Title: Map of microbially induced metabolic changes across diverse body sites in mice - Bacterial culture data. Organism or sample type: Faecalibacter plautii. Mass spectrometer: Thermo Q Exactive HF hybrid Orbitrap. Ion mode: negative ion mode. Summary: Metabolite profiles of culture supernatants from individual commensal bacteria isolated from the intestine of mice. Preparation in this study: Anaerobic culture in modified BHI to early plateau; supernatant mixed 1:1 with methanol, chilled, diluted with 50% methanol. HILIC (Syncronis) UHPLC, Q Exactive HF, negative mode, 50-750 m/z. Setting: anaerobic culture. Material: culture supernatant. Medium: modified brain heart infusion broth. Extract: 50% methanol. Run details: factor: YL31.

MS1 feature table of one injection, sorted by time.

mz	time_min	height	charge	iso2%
94.980	6.50	4.6e4	-	-
319.051	6.50	1.8e4	-	-
84.990	6.51	9.7e4	-	-
365.056	6.51	6.9e4	1	-
433.043	6.51	3.9e4	-	-
112.993	6.51	3.4e4	-	-
625.333	6.51	2.0e4	1	-
313.043	6.51	1.8e4	-	-
371.931	6.51	1.2e4	-	-
234.831	6.51	1.1e4	-	-
123.911	6.52	3.3e4	-	-
501.030	6.52	2.8e4	1	-
112.975	6.52	2.2e4	-	-
368.178	6.52	2.1e4	-	-
449.017	6.52	1.6e4	-	-
381.030	6.52	1.5e4	-	-
569.018	6.52	1.4e4	-	-
517.004	6.52	1.2e4	-	-
300.191	6.53	5.0e4	1	-
500.842	6.53	3.4e4	-	-
279.134	6.53	2.2e4	-	-
185.056	6.53	2.2e4	-	-
482.051	6.53	2.1e4	-	-
327.133	6.53	1.9e4	-	-
630.798	6.53	1.3e4	-	-
121.913	6.55	9.3e4	-	-
112.977	6.55	3.2e4	-	-
274.889	6.55	1.6e4	-	-
282.905	6.55	1.6e4	-	-
259.918	6.55	1.5e4	-	-
130.963	6.55	1.2e4	-	-
347.121	6.55	1.1e4	-	-
355.161	6.56	2.7e4	-	-
140.985	6.56	1.2e4	-	-
364.868	6.58	2.0e4	-	-
494.824	6.58	1.4e4	-	-
212.920	6.58	1.2e4	-	-
280.907	6.59	1.0e5	-	-
281.110	6.59	5.1e4	1	-
179.055	6.59	5.0e4	-	-
488.059	6.59	3.1e4	-	-
268.177	6.59	2.8e4	-	-
352.085	6.59	2.4e4	-	-
426.836	6.59	1.4e4	-	-
314.182	6.59	1.1e4	-	-
130.957	6.60	1.0e5	-	-
84.990	6.60	9.0e4	-	-
192.928	6.60	4.2e4	-	-
418.879	6.60	2.9e4	-	-
256.093	6.60	2.8e4	-	-
112.975	6.60	2.7e4	-	-
349.098	6.60	2.6e4	-	-
534.065	6.60	2.5e4	-	-
432.855	6.60	2.3e4	-	-
327.905	6.60	2.1e4	-	-
198.944	6.60	1.8e4	-	-
542.244	6.60	1.5e4	-	-
444.933	6.60	1.2e4	-	-
417.085	6.60	1.2e4	-	-
466.077	6.61	6.6e4	-	-
112.964	6.61	2.6e4	-	-
112.995	6.61	2.6e4	-	-
243.170	6.61	1.1e4	-	-
112.977	6.62	2.7e4	-	-
414.064	6.62	2.4e4	-	-
399.090	6.62	1.3e4	-	-
98.906	6.62	1.2e4	-	-
159.869	6.63	9.1e4	-	-
329.110	6.63	4.0e4	-	-
397.097	6.63	1.7e4	-	-
390.879	6.64	9.8e4	-	-
324.889	6.64	5.8e4	-	-
458.866	6.64	5.5e4	-	-
226.801	6.64	4.9e4	-	-
376.902	6.64	4.7e4	-	-
256.901	6.64	4.6e4	-	-
316.873	6.64	4.3e4	-	-
384.860	6.64	3.7e4	-	-
392.876	6.64	2.8e4	-	-
226.799	6.64	2.4e4	-	-
228.798	6.64	1.8e4	-	-
113.989	6.64	1.6e4	-	-
250.883	6.64	1.5e4	-	-
183.847	6.65	1.0e5	-	-
292.805	6.65	9.0e4	-	-
136.909	6.65	8.8e4	-	-
182.896	6.65	6.6e4	-	-
362.790	6.65	3.3e4	-	-
102.937	6.65	3.2e4	-	-
186.917	6.65	2.8e4	-	-
248.886	6.65	2.7e4	-	-
404.774	6.65	2.3e4	-	-
360.792	6.65	2.2e4	-	-
478.706	6.65	1.7e4	-	-
462.732	6.65	1.5e4	-	-
422.745	6.65	1.4e4	-	-
364.786	6.65	1.1e4	-	-
104.933	6.65	1.1e4	-	-
125.873	6.66	1.0e5	-	-
138.906	6.66	2.7e4	-	-
305.069	6.66	2.4e4	-	-
297.100	6.66	2.2e4	-	-
119.946	6.66	2.2e4	-	-
304.062	6.66	2.1e4	-	-
652.492	6.66	1.8e4	-	-
220.852	6.66	1.7e4	-	-
319.082	6.66	1.6e4	-	-
283.087	6.66	1.5e4	-	-
453.962	6.66	1.5e4	-	-
432.638	6.66	1.3e4	-	-
216.035	6.66	1.3e4	-	-
92.007	6.66	1.2e4	-	-
153.868	6.66	1.2e4	-	-
368.735	6.66	1.2e4	-	-
460.646	6.67	1.0e5	-	-
458.649	6.67	9.3e4	-	-
444.672	6.67	9.2e4	-	-
518.604	6.67	8.9e4	-	-
247.111	6.67	8.5e4	-	-
442.675	6.67	7.9e4	-	-
302.744	6.67	7.5e4	-	-
462.643	6.67	6.9e4	-	-
502.630	6.67	6.7e4	-	-
382.719	6.67	6.3e4	-	-
446.669	6.67	6.1e4	-	-
302.065	6.67	5.8e4	-	-
418.661	6.67	5.7e4	-	-
360.703	6.67	5.2e4	-	-
476.620	6.67	5.2e4	-	-
416.664	6.67	5.0e4	-	-
534.578	6.67	4.9e4	-	-
203.798	6.67	4.3e4	-	-
321.078	6.67	4.3e4	-	-
274.791	6.67	4.3e4	-	-
574.566	6.67	4.3e4	-	-
474.623	6.67	4.2e4	-	-
356.709	6.67	4.0e4	-	-
440.678	6.67	3.7e4	-	-
478.617	6.67	3.6e4	-	-
420.658	6.67	3.4e4	-	-
332.749	6.67	3.3e4	-	-
166.836	6.67	3.2e4	-	-
522.598	6.67	3.2e4	-	-
558.592	6.67	3.0e4	-	-
391.137	6.67	2.7e4	-	-
220.797	6.67	2.6e4	-	-
506.624	6.67	2.5e4	-	-
286.139	6.67	2.4e4	-	-
355.161	6.67	2.3e4	-	-
406.681	6.67	2.2e4	-	-
492.594	6.67	2.1e4	-	-
498.636	6.67	2.0e4	-	-
336.713	6.67	1.9e4	-	-
538.572	6.67	1.8e4	-	-
211.873	6.67	1.8e4	-	-
480.614	6.67	1.7e4	-	-
199.752	6.67	1.6e4	-	-
439.716	6.67	1.5e4	-	-
203.843	6.67	1.5e4	-	-
492.719	6.67	1.4e4	-	-
494.591	6.67	1.3e4	-	-
552.549	6.67	1.1e4	-	-
94.907	6.68	7.8e4	-	-
112.897	6.68	5.0e4	-	-
536.575	6.68	4.0e4	-	-
348.723	6.68	2.3e4	-	-
184.831	6.68	1.9e4	-	-
159.844	6.68	1.8e4	-	-
511.652	6.68	1.5e4	-	-
308.779	6.68	1.4e4	-	-
437.719	6.68	1.3e4	-	-
323.073	6.68	1.1e4	-	-
170.855	6.68	1.1e4	-	-
94.931	6.68	1.1e4	-	-
177.859	6.69	1.6e4	-	-
174.860	6.69	1.5e4	-	-
338.710	6.69	1.4e4	-	-
524.595	6.69	1.2e4	-	-
170.854	6.70	6.4e4	-	-
156.877	6.70	4.6e4	-	-
82.972	6.70	4.4e4	-	-
592.537	6.70	4.0e4	-	-
532.581	6.70	3.7e4	-	-
230.809	6.70	2.5e4	-	-
182.834	6.70	2.5e4	-	-
197.858	6.70	2.2e4	-	-
636.518	6.70	2.1e4	-	-
180.859	6.70	1.9e4	-	-
263.844	6.70	1.5e4	-	-
610.508	6.70	1.5e4	-	-
455.691	6.70	1.5e4	-	-
548.555	6.70	1.5e4	-	-
202.802	6.70	1.3e4	-	-
530.584	6.70	1.3e4	-	-
632.524	6.70	1.2e4	-	-
252.776	6.70	1.1e4	-	-
214.835	6.71	8.1e4	-	-
346.726	6.71	7.9e4	-	-
358.706	6.71	7.5e4	-	-
404.684	6.71	7.0e4	-	-
380.030	6.71	7.0e4	-	-
298.750	6.71	6.8e4	-	-
217.029	6.71	6.2e4	-	-
516.607	6.71	6.1e4	-	-
520.601	6.71	5.6e4	-	-
562.586	6.71	4.3e4	-	-
435.991	6.71	4.2e4	-	-
594.534	6.71	4.0e4	-	-
362.700	6.71	3.4e4	-	-
410.719	6.71	3.1e4	-	-
414.667	6.71	3.1e4	-	-
448.666	6.71	2.9e4	-	-
464.640	6.71	2.6e4	-	-
240.792	6.71	2.5e4	-	-
634.521	6.71	2.5e4	-	-
164.796	6.71	2.4e4	-	-
163.846	6.71	2.2e4	-	-
390.708	6.71	2.2e4	-	-
290.765	6.71	2.1e4	-	-
650.495	6.71	1.9e4	-	-
218.800	6.71	1.8e4	-	-
422.656	6.71	1.6e4	-	-
328.113	6.71	1.5e4	-	-
638.515	6.71	1.5e4	-	-
168.858	6.71	1.4e4	-	-
497.944	6.71	1.4e4	-	-
112.896	6.72	1.1e5	-	-
398.693	6.72	5.9e4	-	-
221.902	6.72	4.1e4	-	-
136.861	6.72	3.5e4	-	-
580.557	6.72	3.0e4	-	-
596.531	6.72	2.7e4	-	-
138.860	6.72	2.0e4	-	-
618.547	6.72	1.8e4	-	-
608.511	6.72	1.6e4	-	-
694.476	6.72	1.6e4	-	-
710.450	6.72	1.6e4	-	-
324.933	6.72	1.5e4	-	-
451.965	6.72	1.5e4	-	-
382.027	6.72	1.5e4	-	-
572.568	6.72	1.5e4	-	-
511.920	6.72	1.4e4	-	-
244.786	6.72	1.3e4	-	-
692.479	6.72	1.1e4	-	-
80.975	6.73	9.1e4	-	-
388.711	6.73	7.0e4	-	-
500.633	6.73	5.5e4	-	-
352.761	6.73	4.8e4	-	-
560.589	6.73	4.2e4	-	-
242.789	6.73	3.2e4	-	-
495.947	6.73	2.9e4	-	-
590.540	6.73	2.8e4	-	-
200.047	6.73	2.5e4	-	-
514.610	6.73	2.1e4	-	-
304.741	6.73	2.1e4	-	-
340.781	6.73	2.0e4	-	-
582.554	6.73	2.0e4	-	-
470.675	6.73	1.9e4	-	-
310.000	6.73	1.7e4	-	-
223.899	6.73	1.6e4	-	-
555.902	6.73	1.3e4	-	-
238.003	6.73	1.1e4	-	-
222.029	6.74	1.1e5	1	31
336.787	6.74	8.9e4	-	-
338.784	6.74	5.8e4	-	-
576.563	6.74	5.7e4	-	-
578.560	6.74	5.4e4	-	-
504.627	6.74	4.5e4	-	-
350.764	6.74	3.4e4	-	-
456.652	6.74	3.4e4	-	-
429.197	6.74	3.0e4	-	-
299.972	6.74	2.8e4	-	-
454.701	6.74	2.7e4	-	-
493.950	6.74	2.3e4	-	-
394.007	6.74	2.1e4	-	-
553.905	6.74	1.9e4	-	-
450.707	6.74	1.3e4	-	-
94.917	6.74	1.3e4	-	-
96.939	6.74	1.2e4	-	-
376.677	6.74	1.2e4	-	-
465.173	6.74	1.2e4	-	-
455.860	6.74	1.1e4	-	-
378.033	6.75	8.9e4	-	-
120.927	6.75	7.2e4	-	-
289.943	6.75	6.5e4	-	-
300.045	6.75	4.8e4	-	-
234.847	6.75	4.5e4	-	-
291.940	6.75	4.4e4	-	-
437.988	6.75	4.0e4	-	-
396.742	6.75	2.8e4	-	-
326.909	6.75	2.6e4	-	-
324.912	6.75	2.6e4	-	-
521.184	6.75	2.5e4	-	-
248.032	6.75	2.4e4	-	-
468.677	6.75	2.4e4	-	-
290.016	6.75	2.3e4	-	-
419.155	6.75	2.2e4	-	-
564.583	6.75	2.0e4	-	-
217.864	6.75	2.0e4	-	-
238.841	6.75	1.8e4	-	-
120.928	6.75	1.5e4	-	-
358.004	6.75	1.3e4	-	-
279.988	6.75	1.3e4	-	-
177.912	6.75	1.3e4	-	-
136.894	6.75	1.2e4	-	-
301.969	6.75	1.2e4	-	-
206.039	6.75	1.2e4	-	-
92.944	6.76	8.7e4	-	-
92.911	6.76	8.3e4	-	-
94.942	6.76	5.7e4	-	-
160.879	6.76	5.3e4	-	-
160.803	6.76	5.3e4	-	-
162.877	6.76	5.1e4	-	-
183.847	6.76	4.2e4	-	-
215.867	6.76	3.4e4	-	-
105.989	6.76	3.2e4	-	-
185.844	6.76	2.5e4	-	-
147.045	6.76	1.9e4	-	-
302.150	6.76	1.7e4	-	-
398.739	6.76	1.6e4	-	-
439.985	6.76	1.5e4	-	-
164.874	6.76	1.5e4	-	-
347.975	6.76	1.2e4	-	-
466.680	6.76	1.1e4	-	-
368.032	6.76	1.0e4	-	-
279.108	6.77	9.3e4	1	-
336.095	6.77	2.3e4	-	-
204.042	6.77	2.2e4	-	-
165.019	6.77	1.3e4	-	-
300.119	6.78	6.0e4	-	-
84.009	6.78	2.9e4	-	-
341.145	6.78	2.6e4	-	-
104.961	6.78	1.7e4	-	-
377.122	6.78	1.7e4	-	-
169.069	6.78	1.4e4	-	-
255.134	6.78	1.2e4	-	-
94.942	6.79	5.2e4	-	-
633.323	6.79	2.5e4	-	-
317.040	6.79	1.1e4	-	-
222.867	6.80	6.5e4	-	-
334.790	6.80	5.6e4	-	-
236.844	6.80	5.0e4	-	-
394.745	6.80	3.8e4	-	-
354.758	6.80	3.5e4	-	-
290.927	6.80	2.0e4	-	-
366.178	6.80	1.8e4	-	-
512.659	6.80	1.5e4	-	-
320.805	6.80	1.5e4	-	-
456.698	6.80	1.5e4	-	-
168.875	6.80	1.4e4	-	-
528.633	6.80	1.2e4	-	-
92.920	6.80	1.2e4	-	-
526.636	6.80	1.1e4	-	-
298.796	6.80	1.1e4	-	-
294.802	6.81	8.3e4	-	-
92.911	6.81	7.1e4	-	-
92.944	6.81	6.4e4	-	-
346.816	6.81	6.0e4	-	-
94.908	6.81	4.9e4	-	-
296.799	6.81	4.5e4	-	-
337.017	6.81	4.1e4	-	-
237.100	6.81	3.3e4	-	-
330.202	6.81	3.2e4	-	-
279.058	6.81	2.6e4	-	-
452.704	6.81	2.5e4	-	-
392.748	6.81	2.2e4	-	-
420.748	6.81	2.0e4	-	-
394.975	6.81	2.0e4	-	-
164.909	6.81	1.7e4	-	-
478.706	6.81	1.5e4	-	-
462.732	6.81	1.5e4	-	-
176.889	6.81	1.4e4	-	-
130.874	6.81	1.4e4	-	-
556.312	6.81	1.3e4	-	-
352.991	6.81	1.3e4	-	-
356.755	6.81	1.2e4	-	-
480.703	6.81	1.2e4	-	-
418.751	6.81	1.1e4	-	-
315.035	6.82	9.9e4	1	31
344.818	6.82	5.4e4	-	-
235.108	6.82	3.2e4	-	-
362.790	6.82	2.9e4	-	-
325.064	6.82	2.7e4	-	-
406.771	6.82	2.1e4	-	-
417.216	6.82	2.0e4	-	-
414.713	6.82	1.4e4	-	-
422.745	6.82	1.3e4	-	-
396.972	6.82	1.2e4	-	-
318.808	6.82	1.1e4	-	-
331.009	6.82	1.1e4	-	-
257.956	6.83	8.8e4	-	-
128.878	6.83	8.2e4	-	-
348.813	6.83	3.4e4	-	-
372.818	6.83	3.4e4	-	-
404.774	6.83	2.3e4	-	-
282.822	6.83	2.2e4	-	-
402.777	6.83	2.1e4	-	-
174.864	6.83	1.7e4	-	-
372.993	6.83	1.7e4	-	-
472.761	6.83	1.6e4	-	-
